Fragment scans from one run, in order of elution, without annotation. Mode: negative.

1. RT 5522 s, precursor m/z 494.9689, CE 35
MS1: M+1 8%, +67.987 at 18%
<8%: [477.4009]
>33%: [431.0433]

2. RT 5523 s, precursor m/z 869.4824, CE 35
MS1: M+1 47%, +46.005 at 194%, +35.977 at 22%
8-33%: [597.2719 603.1121 611.6280 675.3265 782.9913 823.6476 832.8113 850.3829]
>33%: [277.3486 379.1398 397.1904 591.2451 609.3150 657.3179]

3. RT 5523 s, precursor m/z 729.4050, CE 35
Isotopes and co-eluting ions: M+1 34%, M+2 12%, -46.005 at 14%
8-33%: [227.1408 281.2274 331.2194 340.9837 445.6501 579.0074 674.8876 693.4625]
>33%: [399.1687 479.3793 665.3773 682.6907 683.5518 685.1697]

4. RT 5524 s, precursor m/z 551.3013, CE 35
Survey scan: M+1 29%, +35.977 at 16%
<8%: [163.1080 341.2184 401.4841 405.4301 413.3745 464.0660 467.2121 489.8555 506.5031 507.1104 507.9509 531.0455]
8-33%: [533.2194]
>33%: [431.3994]

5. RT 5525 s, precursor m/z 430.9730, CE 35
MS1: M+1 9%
<8%: [145.0210 158.9793 218.8888 268.9737 339.1722 349.3099 369.3247 384.3432 411.2740]
8-33%: [231.1086 385.3496 413.0879]
>33%: [169.0212 281.0805]

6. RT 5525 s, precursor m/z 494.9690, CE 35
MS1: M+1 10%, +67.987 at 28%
<8%: [449.3125 476.3478]
>33%: [431.0390]

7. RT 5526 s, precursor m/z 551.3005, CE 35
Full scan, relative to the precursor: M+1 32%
<8%: [163.0770 250.2476 285.2066 365.1783 413.3810 435.4686 467.4435 507.3542 509.2060 521.7525 531.1306 533.8699]
8-33%: [533.1080]
>33%: [431.3242]

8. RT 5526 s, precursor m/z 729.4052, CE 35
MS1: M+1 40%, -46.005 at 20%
8-33%: [386.4265 398.1855 453.6747 557.2464 595.0835 669.4117 684.3835 697.5242]
>33%: [401.1202 455.6526 493.4205 667.0748 682.8621 711.1418]

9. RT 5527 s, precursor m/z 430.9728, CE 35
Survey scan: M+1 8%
<8%: [269.1009 312.2144 323.3883 331.1102 343.3889 373.3282 389.3240 414.3105 415.2680]
8-33%: [145.0621 231.1220 413.1642]
>33%: [169.0187 281.1022]

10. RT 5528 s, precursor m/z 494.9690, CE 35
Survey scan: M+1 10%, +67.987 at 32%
<8%: [255.2354 448.6929 450.5211]
>33%: [431.0429]

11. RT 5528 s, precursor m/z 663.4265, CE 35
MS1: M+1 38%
8-33%: [445.1302 457.4419 501.3074 523.4164 540.8568 541.5703 567.3003 599.6005 601.4688 619.3623 627.5085]
>33%: [559.3184 617.2578 645.6048]

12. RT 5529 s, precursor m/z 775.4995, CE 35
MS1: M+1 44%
<8%: [291.1948 489.4118 507.4451 639.2979 645.6591 701.2350 721.4249 729.5651 757.0972]
8-33%: [287.3021]
>33%: [413.4449 431.4208 487.3812 505.3588]

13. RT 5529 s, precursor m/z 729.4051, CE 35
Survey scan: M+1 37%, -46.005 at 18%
8-33%: [375.1224 487.4724 519.4875 529.6086 607.3564 617.6608 643.1736 685.3419 693.7621 713.9637]
>33%: [665.4810 683.2952 711.0895 712.2512]

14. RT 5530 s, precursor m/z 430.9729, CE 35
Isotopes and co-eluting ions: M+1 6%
<8%: [180.9637 218.9875 268.9593 368.7427 386.1974 394.3159]
8-33%: [144.9940 231.0565 385.1610 387.2975 412.2204 413.2991]
>33%: [169.0394 281.0009]

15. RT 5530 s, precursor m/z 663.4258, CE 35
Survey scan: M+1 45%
8-33%: [316.9952 445.2067 501.1439 523.5897 561.1771 599.0621 601.4883 619.6945 627.7322 645.4890]
>33%: [483.5148 541.4227 559.4704 617.2562]

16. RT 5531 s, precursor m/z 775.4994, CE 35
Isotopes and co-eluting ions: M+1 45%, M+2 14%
<8%: [219.0515 291.3042 345.2164 432.4481 445.3281 507.5052 728.6057 729.7032 757.4622]
8-33%: [287.3109 431.4343]
>33%: [413.4240 487.4463 505.4636]

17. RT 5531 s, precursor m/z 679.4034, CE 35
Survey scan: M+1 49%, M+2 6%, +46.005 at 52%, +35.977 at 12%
<8%: [253.1547 415.4722 417.0995 484.8189 557.0668 625.6442 644.4312 661.1313]
8-33%: [249.1882 429.4579 447.1609 633.3362]
>33%: [211.1565 635.2561]

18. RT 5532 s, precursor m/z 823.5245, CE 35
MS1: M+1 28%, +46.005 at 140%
<8%: [327.3582 513.7252 537.5544 569.3763 631.6240 719.7733 735.3802 747.5385 748.8272 761.9411 777.5300 779.6349 805.3895]
>33%: [763.4921]

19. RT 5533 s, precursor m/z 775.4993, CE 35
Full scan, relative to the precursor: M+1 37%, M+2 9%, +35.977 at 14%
<8%: [253.0581 267.3231 287.2197 415.3961 489.3111 524.8412 629.2759 729.5533 731.5674 758.4755]
8-33%: [431.2840]
>33%: [413.3029 487.3995 505.3755]

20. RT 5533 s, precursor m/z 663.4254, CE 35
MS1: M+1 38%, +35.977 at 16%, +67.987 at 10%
8-33%: [393.4412 445.3065 483.3462 501.1274 523.5864 529.4511 537.3283 541.4980 573.3544 619.0497 645.3012]
>33%: [559.3530 599.4866 617.3904]

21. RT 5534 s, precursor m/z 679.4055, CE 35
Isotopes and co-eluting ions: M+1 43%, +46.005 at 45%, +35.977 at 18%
<8%: [253.0619 293.1559 341.3498 415.3781 429.2620 551.9391 597.5525 661.5455 665.5345]
8-33%: [211.2228 249.2386 447.3182 485.2495]
>33%: [635.2258]

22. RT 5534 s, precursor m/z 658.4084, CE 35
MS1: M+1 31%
<8%: [281.9143 398.1819 462.0240 570.1572 614.5446 641.1242]
8-33%: [380.3475 403.2543 474.3890 590.3596 612.6155 640.2669]
>33%: [201.1350 277.1663]

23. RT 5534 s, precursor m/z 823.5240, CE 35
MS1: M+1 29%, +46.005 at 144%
<8%: [311.1183 441.3378 453.4605 613.4239 631.1649 632.4073 691.2719 739.2817 777.3788 779.1567 786.5593 804.6376 805.8212]
>33%: [763.4645]

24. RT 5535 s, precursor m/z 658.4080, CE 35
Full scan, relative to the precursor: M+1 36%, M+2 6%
<8%: [372.0588 403.9193 431.4800 456.3419 512.3702 619.7243 622.3493]
8-33%: [527.3229 611.8854 640.3476 641.4200]
>33%: [201.1812 277.3481 474.3950]

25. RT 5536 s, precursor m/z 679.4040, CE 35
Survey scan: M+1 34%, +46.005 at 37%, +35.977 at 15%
<8%: [235.2544 415.3841 477.2840 485.2184 549.5616 633.3446 634.6913 638.8627 661.2233 663.0639]
8-33%: [429.2689 447.2947]
>33%: [211.1315 635.3106]

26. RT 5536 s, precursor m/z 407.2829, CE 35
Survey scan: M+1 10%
<8%: [343.3959 361.0757]
>33%: [389.3307]

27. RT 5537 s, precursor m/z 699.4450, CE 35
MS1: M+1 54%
<8%: [448.6779 535.6235 653.0579 655.5108 671.8771 681.3377 683.8514]
>33%: [553.5547]

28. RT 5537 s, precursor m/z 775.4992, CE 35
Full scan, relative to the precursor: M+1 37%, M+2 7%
<8%: [267.2657 288.2900 489.3697 730.3513 758.3091]
8-33%: [287.3383 413.4019 414.2999 431.3039 432.1088]
>33%: [487.4275 488.4224 505.3765 506.4057]

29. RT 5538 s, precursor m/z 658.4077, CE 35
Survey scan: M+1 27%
<8%: [380.4086 456.3207 592.9642 595.2121 611.8382 612.9278 626.8151 636.6997 642.3849]
8-33%: [614.7432 640.3357]
>33%: [201.2078 277.2900 474.4547]

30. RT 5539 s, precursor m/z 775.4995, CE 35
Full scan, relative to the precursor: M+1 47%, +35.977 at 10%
<8%: [285.1317 446.0902 730.5990 757.9869 758.9832]
8-33%: [287.1912 414.3937 431.2690 432.3276]
>33%: [413.3788 487.3734 488.4994 505.4008 506.4304]

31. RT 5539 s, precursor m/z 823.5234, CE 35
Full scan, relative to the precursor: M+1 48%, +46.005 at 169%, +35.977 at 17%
<8%: [277.0273 527.2040 563.1548 691.3616 715.1962 737.3927 743.6089 749.6594 780.6595 787.6027 806.0026 807.0095]
8-33%: [792.2936]
>33%: [763.4414]

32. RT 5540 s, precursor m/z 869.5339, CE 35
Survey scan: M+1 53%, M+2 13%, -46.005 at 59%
8-33%: [415.1328 540.7195 591.5166 752.5419 809.7999 811.3205]
>33%: [379.1084 657.1819 807.0336 809.1651 823.5033 850.4255 851.2468 852.4529]

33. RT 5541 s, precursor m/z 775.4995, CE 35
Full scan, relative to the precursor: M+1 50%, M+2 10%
<8%: [345.3826 416.6760 490.3620 507.8868 730.0092 758.5848]
8-33%: [414.3784 432.3436]
>33%: [413.4134 431.3875 487.3533 488.4546 505.3857 506.4092]

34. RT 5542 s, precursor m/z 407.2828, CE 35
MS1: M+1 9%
<8%: [329.3187 361.1579]
>33%: [389.3662]

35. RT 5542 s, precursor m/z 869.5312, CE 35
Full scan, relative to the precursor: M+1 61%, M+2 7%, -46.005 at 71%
8-33%: [512.9445 659.2931 805.7899]
>33%: [591.4484 694.8251 701.5228 765.2768 809.1636 822.4466 823.5049 825.7953 833.1489 851.3439 852.5721]

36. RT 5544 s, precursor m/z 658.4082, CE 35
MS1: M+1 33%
8-33%: [196.8323 202.2102 295.3568 331.3943 456.4857 475.3644 612.8766 615.6564 623.0211 641.2852]
>33%: [201.1768 277.3458 278.2411 474.2451]

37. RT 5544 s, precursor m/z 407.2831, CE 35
<8%: [343.3411 361.0138]
>33%: [389.4261]

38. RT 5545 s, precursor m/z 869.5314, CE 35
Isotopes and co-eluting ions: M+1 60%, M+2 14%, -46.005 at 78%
8-33%: [379.2023 597.5772 712.7313 773.5696 776.5063 779.0250 852.0307]
>33%: [277.2654 397.2564 446.4047 539.2935 657.2344 845.8687 851.2921]

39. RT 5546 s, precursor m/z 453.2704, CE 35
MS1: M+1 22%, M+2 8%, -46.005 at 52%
<8%: [435.3030]
>33%: [407.3806]

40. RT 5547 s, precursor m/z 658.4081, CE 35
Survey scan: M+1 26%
<8%: [307.2778 404.2775 456.3533 627.6689]
8-33%: [295.3437 399.3197 474.2103 475.2375 536.2865 623.4700 641.2750]
>33%: [201.1957 277.2348 278.2424]

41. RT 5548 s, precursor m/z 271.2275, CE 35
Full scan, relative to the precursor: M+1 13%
<8%: [130.0726 137.0865 140.8509 203.1882 209.1342 226.2362 229.0389 251.2003 255.1886 257.9017]
8-33%: [227.2169 235.1611]
>33%: [225.2062 253.1702]

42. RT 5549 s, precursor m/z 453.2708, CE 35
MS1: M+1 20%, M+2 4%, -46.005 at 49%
<8%: [434.6969 435.3339]
>33%: [407.3662]

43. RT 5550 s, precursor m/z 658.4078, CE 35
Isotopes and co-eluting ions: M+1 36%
<8%: [191.0398 398.2260 467.3390 570.2424 639.1348]
8-33%: [278.3184 399.0739 475.4581 553.4540 612.7226]
>33%: [201.1449 277.3214 474.3428 641.2695]

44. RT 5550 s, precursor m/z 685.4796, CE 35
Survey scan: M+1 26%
<8%: [534.3305 567.3626 578.4132 597.4130 625.2112 638.9754 667.5095]
8-33%: [423.4317 570.6745 581.2583 621.2245 654.4819]
>33%: [279.2438 653.3978]

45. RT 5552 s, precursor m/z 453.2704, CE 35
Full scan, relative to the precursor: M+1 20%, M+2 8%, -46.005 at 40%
<8%: [435.0356]
>33%: [407.3463]

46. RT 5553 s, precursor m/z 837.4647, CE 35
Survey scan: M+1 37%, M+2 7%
<8%: [446.2073 470.4619 765.5894 817.3177]
8-33%: [323.1575 581.4209 713.1689 793.2800 801.5018 818.4854 820.7488]
>33%: [790.9340 791.7308 819.5784]

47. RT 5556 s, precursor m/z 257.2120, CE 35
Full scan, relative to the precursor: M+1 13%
<8%: [86.9715 96.9922 164.9648 181.1645 197.0454 200.7601 220.8634 227.0742 240.0638]
8-33%: [173.0022 202.0269 229.0666]
>33%: [213.2480 239.1688]

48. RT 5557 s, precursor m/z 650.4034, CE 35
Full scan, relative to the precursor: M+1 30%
<8%: [412.2108 480.5560 566.4123 574.3536 591.6609 604.4272 613.9591 622.7120]
8-33%: [434.3208 623.4636 632.0214]
>33%: [215.1805 452.3776 606.2483]

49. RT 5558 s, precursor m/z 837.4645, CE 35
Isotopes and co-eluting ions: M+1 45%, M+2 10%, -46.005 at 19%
<8%: [417.3030 559.5019 740.1375 749.5750]
8-33%: [305.3019 445.7261 490.1030 661.4266 750.6095 752.6325 793.6591 819.7112]
>33%: [790.6572 791.7136]

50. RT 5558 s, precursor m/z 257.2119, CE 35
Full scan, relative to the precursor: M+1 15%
<8%: [147.1775 157.1546 169.8909 184.0518 242.1262]
8-33%: [154.8378 173.2207 197.1882 229.1423 241.1144]
>33%: [194.9353 211.1691 213.0268 239.1736]

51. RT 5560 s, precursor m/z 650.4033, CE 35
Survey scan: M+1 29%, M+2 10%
<8%: [394.1649 412.3113 447.3425 507.6827 563.1682 592.3541 605.3228 622.3920 623.3478 634.6891]
8-33%: [606.2680 631.9643]
>33%: [215.1322 452.3268]

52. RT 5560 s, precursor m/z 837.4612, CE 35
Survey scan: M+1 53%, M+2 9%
<8%: [625.1501]
8-33%: [253.1854 431.1449 561.4783 587.3078 614.5324 773.5895 792.0800 793.6678 818.6491 819.7701 820.4837]
>33%: [790.6047 791.4693]

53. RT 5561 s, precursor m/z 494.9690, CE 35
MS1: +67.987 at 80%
<8%: [408.1983 448.4504 450.6529 456.2473 459.4694 476.4243 477.3524 480.3271]
>33%: [431.0574]

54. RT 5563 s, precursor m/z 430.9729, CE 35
<8%: [257.3038]
8-33%: [144.9765 231.2700 269.2420 305.3516 357.0846 384.2116 395.2824 411.1065 413.3354]
>33%: [168.9638 281.0553 385.1806 412.4084]

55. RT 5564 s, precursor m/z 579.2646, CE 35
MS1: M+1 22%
<8%: [258.0134 322.9547 510.9384 518.0204 563.5500]
8-33%: [209.1891 245.1564 277.1036 319.1092 392.0698 493.4068 535.2655]
>33%: [227.1242 301.1160]

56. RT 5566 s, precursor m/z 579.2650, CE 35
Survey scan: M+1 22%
<8%: [209.1125 247.1064 313.2750 537.3972 562.6857]
8-33%: [245.0817 277.2456 301.1411 339.3757 525.6738 535.2336 561.3893 563.5772]
>33%: [227.0728]

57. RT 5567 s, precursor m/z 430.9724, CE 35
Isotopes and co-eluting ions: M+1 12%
<8%: [145.1254 177.9542 282.0956 362.8718 394.3993]
8-33%: [231.1230 269.1740 316.9202 334.8008 385.1697 403.3265 415.3102]
>33%: [169.0023 281.0298]

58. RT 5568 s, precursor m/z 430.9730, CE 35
8-33%: [144.9433 219.1615 339.3977 344.1336 366.1809 384.8268 386.7947 403.2474 412.4222 413.3627 415.4857]
>33%: [169.0254 269.1691 281.0997]

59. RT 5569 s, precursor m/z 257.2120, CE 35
<8%: [87.0005 98.8645 154.8872 161.1771 172.8005 201.2057 228.2005 229.0862 240.1314]
8-33%: [195.0257 209.2310 241.1125]
>33%: [213.2127 239.1358]

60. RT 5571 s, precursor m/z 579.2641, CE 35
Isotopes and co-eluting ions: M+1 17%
<8%: [302.3082 319.3496 325.0167 561.9337 563.5928]
8-33%: [185.0284 245.1658 265.3244 277.2029 285.0761 301.1380 535.3357 561.0975]
>33%: [227.0371]

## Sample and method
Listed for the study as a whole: Petroselinum crispum, blank sample
Mass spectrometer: LTQ-FT (Thermo Fisher Scientific)
Sample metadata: cultivar: Paramount; treatment: cultivation shelf grown, 34S labeled; tissue: shoot; organism: Petroselinum crispum
Study: LC-MS analysis of parsley
